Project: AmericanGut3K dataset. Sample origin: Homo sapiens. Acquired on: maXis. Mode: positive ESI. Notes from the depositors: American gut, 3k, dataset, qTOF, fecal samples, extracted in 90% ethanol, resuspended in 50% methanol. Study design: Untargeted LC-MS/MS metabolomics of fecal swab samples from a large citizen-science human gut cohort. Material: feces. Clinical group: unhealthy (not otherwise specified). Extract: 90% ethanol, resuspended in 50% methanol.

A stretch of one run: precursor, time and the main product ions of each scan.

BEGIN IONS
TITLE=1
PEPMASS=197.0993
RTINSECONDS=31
197.0991 56
189.0811 4
180.1147 3
179.0907 4
176.9366 4
165.0284 4
152.0838 8
147.0508 4
147.0325 3
101.0590 31
97.0484 6
96.0442 100
83.0493 20
79.0532 3
END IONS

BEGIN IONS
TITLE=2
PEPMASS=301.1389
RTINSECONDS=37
301.1394 100
286.1151 12
257.0752 8
242.1243 13
237.0889 6
217.1537 6
213.0904 15
209.1300 6
208.0703 6
193.0978 10
191.9879 7
181.0954 6
165.0635 6
133.0300 6
END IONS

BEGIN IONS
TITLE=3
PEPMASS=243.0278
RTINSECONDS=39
238.0005 11
230.0409 43
226.0420 11
224.0906 17
221.0354 16
208.0431 47
206.0906 21
199.0388 43
190.0344 12
163.0595 18
162.0536 100
144.0399 11
138.0600 13
111.0446 14
END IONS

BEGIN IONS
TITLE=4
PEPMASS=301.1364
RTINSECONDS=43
301.1385 100
299.1532 5
286.1158 8
257.0756 16
252.7952 5
242.1240 9
237.0799 5
213.0848 27
201.9755 5
191.0811 4
154.0513 8
152.0677 5
139.0390 5
125.0894 6
END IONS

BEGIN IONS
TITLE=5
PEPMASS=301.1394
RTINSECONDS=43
301.1385 100
299.1273 7
286.1206 4
257.0777 3
242.1217 10
237.0878 3
213.0858 15
193.0979 6
183.0764 4
177.0612 3
168.0643 4
163.0902 3
153.0541 3
140.0885 3
END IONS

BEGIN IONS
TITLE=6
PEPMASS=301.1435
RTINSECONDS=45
299.1697 21
257.0735 20
253.1211 23
242.1285 43
237.0307 20
225.1313 14
213.0848 100
194.1086 29
193.0984 38
185.0477 15
182.0815 16
164.0674 13
118.0858 14
114.0594 14
END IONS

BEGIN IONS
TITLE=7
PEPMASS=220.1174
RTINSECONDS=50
220.1192 100
218.2062 15
214.9276 10
202.1012 18
184.0931 17
178.1244 13
177.1371 8
174.1338 8
167.0721 9
151.0705 9
130.0270 9
101.0595 9
90.0535 14
85.0654 13
END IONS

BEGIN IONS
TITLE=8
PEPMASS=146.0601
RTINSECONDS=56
146.0578 100
134.1671 6
134.0318 10
129.0427 5
128.0453 10
122.0239 6
118.0656 6
117.0564 5
101.1167 8
92.9519 4
END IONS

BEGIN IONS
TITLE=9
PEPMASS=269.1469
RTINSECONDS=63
269.1483 100
258.1458 9
223.0520 10
219.0682 7
199.1563 10
182.1264 12
178.0921 14
170.1060 18
167.1160 12
156.0632 8
151.0867 8
135.1166 8
125.0867 8
121.0897 9
END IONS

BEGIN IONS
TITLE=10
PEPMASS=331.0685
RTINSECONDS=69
331.0717 100
319.9282 14
313.1843 10
256.0601 13
236.0918 11
221.0370 46
218.0809 11
208.1040 10
205.0271 10
204.0335 13
203.0229 44
185.0177 28
168.8654 10
141.0223 11
END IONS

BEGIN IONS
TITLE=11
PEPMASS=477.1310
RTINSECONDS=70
410.8073 8
349.0879 16
332.0661 12
331.0693 100
289.9087 6
282.9286 8
239.0313 9
222.0380 7
221.0326 20
203.0213 28
185.0134 21
166.9979 19
162.0573 8
159.0302 7
END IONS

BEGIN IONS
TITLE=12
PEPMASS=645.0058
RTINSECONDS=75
645.0104 100
604.0361 95
588.9000 54
584.9140 56
584.0650 67
582.3044 67
490.9147 58
487.4980 56
466.4845 65
445.0502 58
429.1879 49
277.0509 60
203.0257 70
135.0013 47
END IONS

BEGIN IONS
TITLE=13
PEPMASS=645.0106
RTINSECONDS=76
645.0140 100
642.9835 20
623.8073 24
562.2291 28
540.0201 26
473.0326 23
468.0106 21
421.9956 20
391.9730 33
358.9191 27
324.1486 25
281.0322 30
215.9169 20
201.9758 21
END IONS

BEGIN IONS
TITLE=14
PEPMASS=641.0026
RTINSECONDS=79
641.0114 100
639.2648 43
629.5724 41
614.9677 41
601.9642 36
578.8012 36
570.9677 36
516.9668 45
471.0009 61
408.0422 48
394.8189 55
337.1090 39
331.8993 38
193.0370 43
END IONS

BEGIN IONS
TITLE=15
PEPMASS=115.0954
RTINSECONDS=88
115.0933 100
90.9457 45
END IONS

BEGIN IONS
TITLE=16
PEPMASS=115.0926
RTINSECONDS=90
115.0956 100
96.0823 91
90.9469 25
80.0552 48
END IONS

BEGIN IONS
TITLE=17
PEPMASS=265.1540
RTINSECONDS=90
265.1513 100
253.0468 9
247.1626 8
239.9001 7
213.0565 12
211.0312 8
190.1057 11
166.0839 54
166.0361 12
165.1024 27
164.0660 7
149.0739 7
101.0609 10
90.9783 8
END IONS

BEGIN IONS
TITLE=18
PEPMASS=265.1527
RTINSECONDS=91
265.1520 100
260.9490 10
181.0838 11
167.0929 9
166.0870 66
165.1031 41
164.9104 10
154.0810 10
148.0755 15
123.0536 6
81.1051 14
END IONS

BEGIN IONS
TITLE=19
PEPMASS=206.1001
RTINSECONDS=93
189.0770 10
188.0692 100
170.0637 7
149.1265 5
146.0602 32
144.0785 13
144.0415 7
143.0723 4
138.9554 5
132.0820 4
130.0645 9
123.0631 5
118.0670 6
87.0421 6
END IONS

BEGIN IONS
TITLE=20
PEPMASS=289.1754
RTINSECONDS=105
289.1757 100
287.1565 3
271.1660 2
265.1643 2
252.9799 2
245.1220 2
201.1238 3
191.9479 2
189.1238 8
177.8759 2
162.0574 2
157.0808 3
134.0614 3
101.0545 5
END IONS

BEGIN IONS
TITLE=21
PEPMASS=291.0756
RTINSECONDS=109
291.0719 9
289.1757 100
289.1310 11
289.0893 7
285.0872 6
281.9881 4
276.0666 4
181.0585 4
163.0789 5
158.1215 5
137.1069 5
128.0707 5
101.0584 14
100.0757 4
END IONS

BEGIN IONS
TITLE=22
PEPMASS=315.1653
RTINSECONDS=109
315.1690 100
313.1733 17
298.1197 9
278.1106 17
277.1059 17
228.1039 10
228.0402 9
206.9974 9
187.1024 13
185.1258 9
184.0603 12
147.0457 10
125.0358 9
87.0324 10
END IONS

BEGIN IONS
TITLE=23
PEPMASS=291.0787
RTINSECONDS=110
291.0816 7
289.1757 100
289.0929 7
283.1329 3
272.1506 6
257.1338 4
244.0464 4
195.0548 4
189.1205 14
176.0957 3
171.0936 3
123.0810 5
101.0581 5
83.0352 4
END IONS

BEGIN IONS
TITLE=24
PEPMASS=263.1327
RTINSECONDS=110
261.1310 100
261.0641 7
247.1023 5
233.0617 3
231.0252 6
220.8738 4
215.9976 3
172.1029 4
165.1131 3
131.0506 3
86.0950 5
84.0841 5
END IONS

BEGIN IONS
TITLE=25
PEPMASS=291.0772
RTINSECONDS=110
289.1764 100
289.0900 14
271.1634 7
221.0691 8
217.0972 8
203.0600 4
195.0534 4
193.0982 5
189.1213 8
172.0785 4
133.0197 5
124.9901 4
101.0601 10
100.0792 4
END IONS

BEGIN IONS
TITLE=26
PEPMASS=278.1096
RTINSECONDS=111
278.1071 100
275.1065 55
251.0804 49
234.1248 66
232.1154 40
231.0159 37
217.1052 49
203.0843 43
170.0887 40
166.1096 45
164.0825 48
155.9767 57
145.1394 52
139.0513 49
END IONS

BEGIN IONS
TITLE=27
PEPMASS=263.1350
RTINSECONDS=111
263.1368 38
261.1301 100
259.1259 3
189.8604 2
END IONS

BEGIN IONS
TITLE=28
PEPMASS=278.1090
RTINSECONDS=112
276.1115 100
256.9523 15
252.0764 17
231.9387 17
228.0982 19
218.1042 17
210.0615 21
188.0393 19
178.0866 29
177.0688 17
171.1411 16
156.0869 25
153.0876 15
117.0699 15
END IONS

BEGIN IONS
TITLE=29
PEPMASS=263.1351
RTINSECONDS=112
263.1355 27
261.1298 100
END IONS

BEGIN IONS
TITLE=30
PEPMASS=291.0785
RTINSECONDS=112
291.0795 100
289.1757 76
289.0892 28
259.1411 8
251.0791 11
243.1452 10
237.1675 8
231.0812 19
227.0720 10
214.1301 9
203.0835 9
203.0212 8
121.0171 9
102.0629 9
END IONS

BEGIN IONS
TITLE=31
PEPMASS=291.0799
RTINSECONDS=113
291.0804 100
289.1688 23
289.0893 68
280.9169 10
274.1557 10
256.0931 10
245.1037 15
238.1151 8
178.9808 11
177.0444 14
175.0260 7
150.0288 11
116.9577 7
102.0641 8
END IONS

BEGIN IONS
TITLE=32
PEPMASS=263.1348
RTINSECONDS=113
263.1338 48
261.1297 100
241.0860 2
193.0638 3
174.0974 2
153.0639 2
146.0758 3
86.1018 3
END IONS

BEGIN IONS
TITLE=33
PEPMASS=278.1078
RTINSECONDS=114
276.1148 100
211.9997 24
203.1239 14
189.0533 20
181.0323 19
180.0693 14
167.0433 15
164.0578 15
163.0961 14
161.0075 16
159.0279 15
139.0501 17
114.0682 16
105.0688 26
END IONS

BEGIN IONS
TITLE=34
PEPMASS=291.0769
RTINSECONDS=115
291.0796 100
289.1331 11
289.0889 100
285.1611 10
282.1139 8
273.0631 10
245.1298 8
231.1570 8
221.0792 9
195.0569 13
184.0477 9
178.9954 8
170.0953 8
133.0163 10
END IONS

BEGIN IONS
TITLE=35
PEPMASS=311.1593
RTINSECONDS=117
311.1605 100
309.1569 4
240.1425 3
212.1037 6
211.1057 33
196.0710 4
195.0680 5
193.0967 4
180.0988 3
177.0562 6
155.1094 3
118.0869 12
101.0608 9
83.0474 3
END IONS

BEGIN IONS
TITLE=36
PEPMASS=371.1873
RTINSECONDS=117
369.1293 62
347.0581 93
338.1155 64
322.0882 62
250.1154 100
247.9287 62
236.1140 82
228.1185 62
225.0856 64
207.1241 62
204.0623 82
183.1453 73
130.0843 80
126.9694 78
END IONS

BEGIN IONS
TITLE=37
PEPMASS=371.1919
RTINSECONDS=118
371.1912 100
369.1913 11
350.9530 5
285.1529 6
275.0778 5
250.0691 6
210.1208 5
207.1242 7
206.9659 4
197.1347 5
184.0912 4
181.0954 5
164.1074 4
158.0753 5
END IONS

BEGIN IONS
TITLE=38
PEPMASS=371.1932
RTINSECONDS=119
371.1910 100
355.1223 5
352.2038 5
342.0232 5
267.9461 5
254.0004 6
224.1114 5
217.0697 4
198.1100 4
192.1016 4
156.0984 6
152.0993 5
144.1029 4
120.9736 5
END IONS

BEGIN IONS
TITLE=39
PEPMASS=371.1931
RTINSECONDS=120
371.1940 100
369.1787 11
352.1458 5
351.1062 6
348.0698 5
347.1147 8
319.8831 5
312.1716 6
298.9969 6
271.1360 12
266.1535 6
243.1246 5
210.1218 8
165.0918 8
END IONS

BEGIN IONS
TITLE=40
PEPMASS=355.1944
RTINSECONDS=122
355.1965 100
353.1841 28
335.0850 6
298.1673 7
279.1339 6
260.0634 7
240.1270 11
224.0842 8
198.1256 6
191.0092 6
179.0958 7
128.0828 6
124.0570 6
86.0952 6
END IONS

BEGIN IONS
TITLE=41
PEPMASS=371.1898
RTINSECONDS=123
371.1931 100
368.6531 3
361.6855 3
353.2138 3
353.1877 3
311.1676 5
291.0607 3
283.1375 4
271.1433 4
225.1436 4
198.1199 3
183.0928 3
170.1134 3
125.0731 4
END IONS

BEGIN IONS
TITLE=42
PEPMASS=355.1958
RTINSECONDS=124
355.1967 100
353.2222 4
353.1667 6
337.1853 4
325.1457 5
276.1416 4
266.0415 5
234.1134 5
210.1230 5
194.1147 4
151.0401 6
148.0850 6
134.0661 5
123.0803 4
END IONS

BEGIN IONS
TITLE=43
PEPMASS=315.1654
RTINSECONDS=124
315.1701 100
313.1878 22
313.1260 17
297.1926 11
268.1519 8
252.9210 9
197.0892 9
188.1003 9
172.0920 8
170.0782 8
110.0713 12
103.0366 8
101.0582 9
87.0431 14
END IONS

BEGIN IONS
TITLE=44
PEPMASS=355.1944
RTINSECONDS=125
355.1948 100
353.1939 10
338.1648 6
301.1017 6
267.1050 5
251.2451 5
237.1218 7
216.0934 6
202.1103 5
196.1035 6
166.0828 5
158.9961 6
130.0889 6
123.0418 6
END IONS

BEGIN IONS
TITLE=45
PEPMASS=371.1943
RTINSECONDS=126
371.1913 100
369.1774 4
353.1792 4
351.1626 5
295.1615 2
281.1514 4
271.9372 2
252.1256 7
231.1278 2
211.1171 3
187.1111 3
167.0601 3
166.1174 2
152.0721 3
END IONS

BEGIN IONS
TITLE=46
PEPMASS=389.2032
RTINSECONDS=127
387.2086 52
387.1806 30
387.1546 30
385.8769 29
373.1620 45
319.1122 34
299.1726 100
298.1595 30
273.1084 28
267.1006 37
250.0905 33
243.1158 38
217.0398 64
89.0611 31
END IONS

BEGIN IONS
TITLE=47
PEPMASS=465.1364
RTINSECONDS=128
465.1357 100
409.5013 7
357.0737 10
356.0197 10
331.1679 8
319.0924 10
312.8576 7
255.0809 8
235.0865 7
212.9171 8
209.9498 7
200.0587 7
188.9209 7
111.0466 8
END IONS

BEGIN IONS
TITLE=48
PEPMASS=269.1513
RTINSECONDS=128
269.1516 100
267.1489 9
258.0848 9
250.0774 9
226.8896 8
218.0665 8
209.1233 10
206.1164 8
198.9660 12
195.1940 11
178.0853 10
134.0172 11
101.0588 10
100.0458 9
END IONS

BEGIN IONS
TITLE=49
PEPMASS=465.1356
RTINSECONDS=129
465.1338 100
463.2253 10
462.0414 5
397.0759 6
384.9179 8
369.0991 5
291.0657 8
287.1463 8
221.1229 6
216.1192 5
194.1156 5
192.0696 5
142.0601 6
124.0847 5
END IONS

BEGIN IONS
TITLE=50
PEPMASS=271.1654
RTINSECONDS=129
271.1671 100
258.0963 8
253.1559 14
235.9364 7
224.1241 8
196.0991 11
188.1106 7
164.1030 9
162.1066 8
160.0567 7
152.1184 9
124.0886 7
122.0804 8
114.0652 8
END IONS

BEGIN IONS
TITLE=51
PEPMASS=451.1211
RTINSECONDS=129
451.1220 100
448.1929 10
361.1496 10
332.9879 9
331.1700 9
328.1131 8
316.0432 8
287.1096 9
276.9809 8
265.1002 10
236.1480 13
217.1254 9
200.0001 9
112.0833 9
END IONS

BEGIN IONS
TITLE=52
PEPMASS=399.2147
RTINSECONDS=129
399.2105 100
379.1923 5
354.1577 5
341.1223 5
299.1515 10
267.9248 6
259.0092 7
239.0820 6
231.0121 5
213.1160 6
199.0641 8
184.0793 7
161.0812 5
111.0434 6
END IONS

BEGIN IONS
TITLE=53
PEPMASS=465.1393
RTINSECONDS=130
465.1358 100
463.1166 8
407.9985 14
402.1990 8
380.1794 10
349.1844 8
329.0798 10
281.1226 8
254.1462 8
233.0583 9
223.0781 9
179.0373 9
156.0733 11
126.9922 10
END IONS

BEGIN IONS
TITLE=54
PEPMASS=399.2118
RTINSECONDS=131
399.2148 100
397.1664 9
381.0778 8
310.1524 7
299.1631 20
291.2484 7
285.1977 8
245.9171 8
242.0660 7
241.0332 8
220.1048 8
186.1035 7
175.0778 9
167.1128 8
END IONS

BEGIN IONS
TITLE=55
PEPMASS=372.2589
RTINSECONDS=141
372.2581 58
370.1446 13
342.1795 14
341.1675 40
339.1537 16
330.8583 12
327.1986 100
299.1604 45
251.1410 21
225.1602 36
193.0645 15
177.1172 15
103.0371 12
89.0617 22
END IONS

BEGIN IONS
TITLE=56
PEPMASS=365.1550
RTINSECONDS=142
365.1562 100
363.1619 91
305.1537 10
END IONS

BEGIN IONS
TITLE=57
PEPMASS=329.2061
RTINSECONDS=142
329.2057 3
327.2000 87
284.1755 2
283.1745 8
239.1491 7
221.1378 7
178.1158 4
177.1119 42
134.0897 10
133.0857 98
107.0705 3
90.0630 7
89.0598 100
END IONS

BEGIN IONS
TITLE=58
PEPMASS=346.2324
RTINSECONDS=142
344.2266 4
329.2068 5
328.2040 31
327.2005 100
283.1735 4
239.1497 3
221.1388 4
183.0775 9
177.1114 19
134.0895 4
133.0856 50
90.0636 2
89.0600 51
END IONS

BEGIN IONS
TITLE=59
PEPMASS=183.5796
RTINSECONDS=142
181.0360 9
163.0645 8
163.0274 23
161.0648 100
159.9676 6
152.0588 7
148.0568 27
145.0160 7
143.0015 11
139.0525 33
126.0413 14
124.9941 6
113.9658 11
113.0358 8
END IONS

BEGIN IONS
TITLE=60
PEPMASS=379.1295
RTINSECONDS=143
379.1291 100
377.1400 12
321.1221 8
293.0682 4
292.0642 4
277.0954 19
251.0831 5
233.0759 4
221.0656 5
207.0555 9
205.0170 9
183.0787 6
163.0300 5
145.0161 6
END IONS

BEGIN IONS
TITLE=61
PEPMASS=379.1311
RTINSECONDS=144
379.1319 83
377.1413 100
321.1226 5
319.1348 16
291.1114 6
277.0904 7
265.0967 2
262.1293 2
251.0839 8
209.1296 2
208.9538 3
207.0586 4
189.0392 3
177.0465 3
END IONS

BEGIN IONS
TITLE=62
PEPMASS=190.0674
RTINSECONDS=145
190.0679 100
181.0329 3
168.0503 8
163.0603 4
161.0645 20
152.0603 3
148.0602 15
145.0195 3
139.0523 3
135.0537 6
129.0966 3
126.0412 4
117.0390 3
86.0582 3
END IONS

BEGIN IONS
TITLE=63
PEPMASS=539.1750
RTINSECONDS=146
539.1755 100
537.1949 7
458.9268 4
458.0774 5
456.3157 5
440.2391 5
439.2389 9
437.2357 4
430.2390 5
419.2272 9
388.9821 4
283.8715 4
278.1135 4
184.0830 4
END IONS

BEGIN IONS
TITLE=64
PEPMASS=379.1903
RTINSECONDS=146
379.1915 100
377.1429 88
361.9945 9
347.1663 12
319.1408 30
310.2113 11
299.6723 10
262.1385 10
259.1364 12
245.9340 10
236.1492 11
188.0975 10
168.9931 9
115.0530 8
END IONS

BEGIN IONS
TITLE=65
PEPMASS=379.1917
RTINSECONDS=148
379.1956 100
377.1821 16
343.1198 5
324.7837 8
232.0282 5
224.0983 10
201.0866 5
186.1187 6
182.1316 5
177.1007 5
158.0769 6
130.0841 5
110.0610 8
98.0598 7
END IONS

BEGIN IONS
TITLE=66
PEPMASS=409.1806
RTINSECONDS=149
409.1842 100
407.1870 23
393.1811 2
363.1628 2
340.7932 2
319.1515 1
303.1133 1
271.1487 1
248.0641 1
237.0881 1
207.9846 2
166.0861 1
142.0879 3
140.0547 1
END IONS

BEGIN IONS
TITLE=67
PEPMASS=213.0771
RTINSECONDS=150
213.0751 100
205.0139 14
202.9993 10
191.0626 17
182.0584 10
176.9855 6
161.1506 6
160.9900 5
160.0454 14
147.0385 21
146.0404 10
138.0306 32
134.9762 6
132.9590 7
END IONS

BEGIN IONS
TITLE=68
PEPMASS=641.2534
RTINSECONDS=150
373.2318 3
372.2306 24
371.2265 100
271.0309 13
239.1472 2
221.1369 2
177.1126 10
156.0107 13
134.0893 2
133.0856 30
89.0595 21
END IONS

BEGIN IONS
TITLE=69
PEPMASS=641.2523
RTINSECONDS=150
373.2337 4
372.2304 19
371.2266 100
327.1986 3
271.0307 16
221.1386 2
177.1120 15
156.0117 16
134.0887 2
133.0853 27
89.0600 19
END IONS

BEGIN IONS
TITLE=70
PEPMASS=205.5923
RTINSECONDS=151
189.0436 12
183.0782 100
182.0433 3
181.0339 8
163.0271 27
161.0641 59
152.0601 4
148.0578 14
145.0182 12
143.0004 5
139.0533 23
126.0444 21
124.9927 4
117.0419 3
END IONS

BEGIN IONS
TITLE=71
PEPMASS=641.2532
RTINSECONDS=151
373.2319 3
372.2301 20
371.2273 100
271.0320 14
221.1363 2
177.1127 11
156.0110 11
133.0858 21
89.0600 17
END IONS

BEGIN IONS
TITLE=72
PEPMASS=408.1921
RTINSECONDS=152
408.1919 100
350.1871 13
349.1830 59
END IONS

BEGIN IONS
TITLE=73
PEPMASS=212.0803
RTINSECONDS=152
212.0796 100
207.0542 2
196.2128 3
184.0833 3
183.0806 16
181.0617 5
179.0002 5
163.0239 4
161.0647 12
148.0547 9
145.0174 2
139.0517 7
130.0441 2
126.0429 4
END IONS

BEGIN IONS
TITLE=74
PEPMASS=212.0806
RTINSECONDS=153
212.0795 100
196.1258 6
189.0403 10
183.0772 32
178.1016 6
174.0713 11
163.0275 11
161.0644 18
154.1181 7
149.0901 9
146.0422 8
126.0448 6
125.1659 7
91.0506 6
END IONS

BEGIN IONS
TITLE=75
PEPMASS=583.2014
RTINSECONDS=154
583.1982 100
567.2759 9
558.0016 5
505.2684 5
483.2706 7
482.2596 5
481.2498 5
463.2488 15
422.1592 8
275.9095 5
273.0257 5
271.0255 7
233.1090 5
195.0806 5
END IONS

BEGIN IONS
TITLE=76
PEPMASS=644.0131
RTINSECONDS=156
642.2455 29
641.2424 32
641.0031 30
601.2993 23
482.2705 28
481.2613 100
395.0250 17
386.1042 25
302.1396 16
274.0659 19
234.0848 19
204.9763 16
161.0707 19
148.0391 17
END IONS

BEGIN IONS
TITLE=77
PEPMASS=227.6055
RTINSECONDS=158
225.0635 7
208.0544 4
207.0542 51
205.0901 100
196.0858 5
189.0424 15
183.0782 66
181.0405 12
174.0726 4
163.0276 27
161.0647 59
148.0567 8
145.0187 11
139.0518 11
END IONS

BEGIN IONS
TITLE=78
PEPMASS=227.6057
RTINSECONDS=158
225.0639 13
207.0523 50
205.0894 100
205.0391 7
189.0419 26
183.0778 67
181.0375 6
174.0749 7
163.0282 25
161.0641 53
145.0178 17
139.0500 19
126.0433 9
89.0597 4
END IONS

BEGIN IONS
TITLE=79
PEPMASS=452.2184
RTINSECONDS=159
452.2193 100
394.2129 7
393.2099 51
END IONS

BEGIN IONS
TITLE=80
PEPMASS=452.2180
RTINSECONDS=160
452.2182 100
394.2132 6
393.2095 50
END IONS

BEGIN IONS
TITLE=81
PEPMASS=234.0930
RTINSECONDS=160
234.0942 100
205.0904 33
197.0461 9
196.0856 15
191.1150 9
183.0787 45
161.0618 14
152.0602 7
146.0406 12
145.0147 8
141.0535 8
139.0511 13
137.0355 7
137.0109 6
END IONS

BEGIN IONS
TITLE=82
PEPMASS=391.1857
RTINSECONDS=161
391.1865 100
373.1841 3
292.1392 3
291.1369 7
275.1220 2
274.1229 4
273.1234 23
246.1321 2
245.1272 7
233.0924 2
186.0741 2
185.0705 2
173.0701 5
145.0731 2
END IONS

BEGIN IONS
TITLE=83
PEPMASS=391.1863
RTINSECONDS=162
391.1871 100
389.1615 4
373.1810 2
333.1715 2
331.2083 2
295.1607 2
291.1359 6
275.1184 2
273.1241 25
245.1270 4
227.1167 3
227.0768 1
185.0743 2
173.0698 3
END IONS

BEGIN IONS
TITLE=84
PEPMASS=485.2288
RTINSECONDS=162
485.2286 3
483.2675 34
482.2651 100
468.2217 2
467.2188 5
424.2330 5
423.2277 15
180.1012 2
END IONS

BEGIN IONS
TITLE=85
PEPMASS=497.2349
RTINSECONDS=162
497.2361 100
495.2414 15
494.9156 1
494.2499 1
494.1969 1
437.7461 1
416.9303 1
398.8106 1
342.0969 1
267.1770 1
265.1080 3
253.0540 1
220.0277 1
155.0679 1
END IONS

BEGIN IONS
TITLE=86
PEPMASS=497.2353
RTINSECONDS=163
497.2347 100
495.2373 7
455.2226 1
452.0006 1
421.2370 1
393.2052 1
353.0188 1
277.0908 1
251.0782 2
249.1124 1
233.0694 1
221.1338 1
116.0693 1
90.0639 1
END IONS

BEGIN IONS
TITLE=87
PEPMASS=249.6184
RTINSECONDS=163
233.0694 26
228.1056 9
227.1042 100
225.0628 13
207.0534 44
205.0920 50
196.0858 15
183.0771 24
181.0378 10
174.0723 16
163.0268 24
161.0638 32
145.0184 15
139.0528 14
END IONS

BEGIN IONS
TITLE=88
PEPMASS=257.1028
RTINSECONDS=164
257.1047 100
249.0404 12
235.0895 14
226.0868 5
206.0170 8
205.0789 5
205.0163 21
204.0695 9
182.0571 14
178.9987 15
160.0450 19
147.0371 56
138.0314 8
89.0581 13
END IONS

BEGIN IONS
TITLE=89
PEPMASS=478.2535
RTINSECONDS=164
476.3066 54
461.2865 5
460.2827 24
459.2795 100
415.2532 4
371.2265 3
265.1645 4
249.1167 14
221.1371 8
177.1116 24
134.0885 3
133.0858 50
90.0629 3
89.0600 44
END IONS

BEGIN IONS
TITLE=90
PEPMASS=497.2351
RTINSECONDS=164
497.2350 51
495.2405 100
438.2384 2
437.2353 11
END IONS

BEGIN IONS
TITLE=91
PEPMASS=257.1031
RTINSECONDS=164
257.1028 100
235.0892 16
227.1065 14
205.0934 35
204.0702 58
183.0779 12
182.0586 15
178.9967 34
161.0628 21
160.0453 60
159.0465 13
147.0383 71
138.0340 18
89.0607 16
END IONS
